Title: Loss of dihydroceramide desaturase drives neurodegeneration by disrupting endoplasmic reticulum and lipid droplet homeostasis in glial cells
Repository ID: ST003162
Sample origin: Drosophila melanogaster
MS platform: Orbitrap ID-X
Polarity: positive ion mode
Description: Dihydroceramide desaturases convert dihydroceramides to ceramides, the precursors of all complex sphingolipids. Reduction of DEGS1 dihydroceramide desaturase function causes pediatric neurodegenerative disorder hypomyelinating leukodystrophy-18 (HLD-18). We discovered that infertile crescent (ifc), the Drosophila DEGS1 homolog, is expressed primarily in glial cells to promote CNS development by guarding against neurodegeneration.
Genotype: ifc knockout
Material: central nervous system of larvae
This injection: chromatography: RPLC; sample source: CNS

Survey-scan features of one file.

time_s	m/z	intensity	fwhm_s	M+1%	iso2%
915	754.561	2.2e5	4	52	-
916	725.510	1.2e5	4	36	-
916	784.486	1.1e5	12	-	-
916	916.486	4.2e4	7	-	-
917	681.472	1.2e5	6	55	-
917	763.507	2.5e5	7	27	-
917	1413.018	1.4e5	3	81	-
917	938.468	9.0e4	7	52	-
917	841.642	7.2e4	5	57	-
917	690.507	6.5e4	11	-	-
917	917.489	5.2e4	2	-	-
917	880.620	4.4e4	24	-	-
917	496.421	4.3e4	45	-	-
917	533.404	4.0e4	2	-	-
918	368.389	4.8e4	5	-	-
918	864.499	4.7e4	4	-	-
919	733.518	2.2e5	2	-	-
919	732.504	2.2e5	7	-	-
919	853.508	1.7e5	1	-	-
919	732.614	1.5e5	7	45	-
919	1184.799	1.1e5	2	-	-
919	1124.293	8.9e4	3	-	-
919	650.531	8.6e4	8	-	-
919	841.519	8.5e4	8	-	-
919	1230.269	8.4e4	2	-	-
919	827.627	7.8e4	6	-	-
919	882.516	7.3e4	4	-	-
919	861.537	6.4e4	8	-	-
919	1224.271	6.3e4	2	-	-
919	1415.026	6.1e4	4	-	-
919	416.215	5.4e4	2	-	-
919	1216.774	5.3e4	7	-	-
919	476.306	5.1e4	2	-	-
919	1036.498	5.1e4	1	-	-
919	644.495	4.9e4	4	-	-
919	283.175	4.6e4	2	-	-
919	1494.049	8.6e4	5	116	35
919	885.495	4.3e4	13	-	-
919	757.544	1.2e5	6	-	-
919	599.503	8.5e4	5	43	-
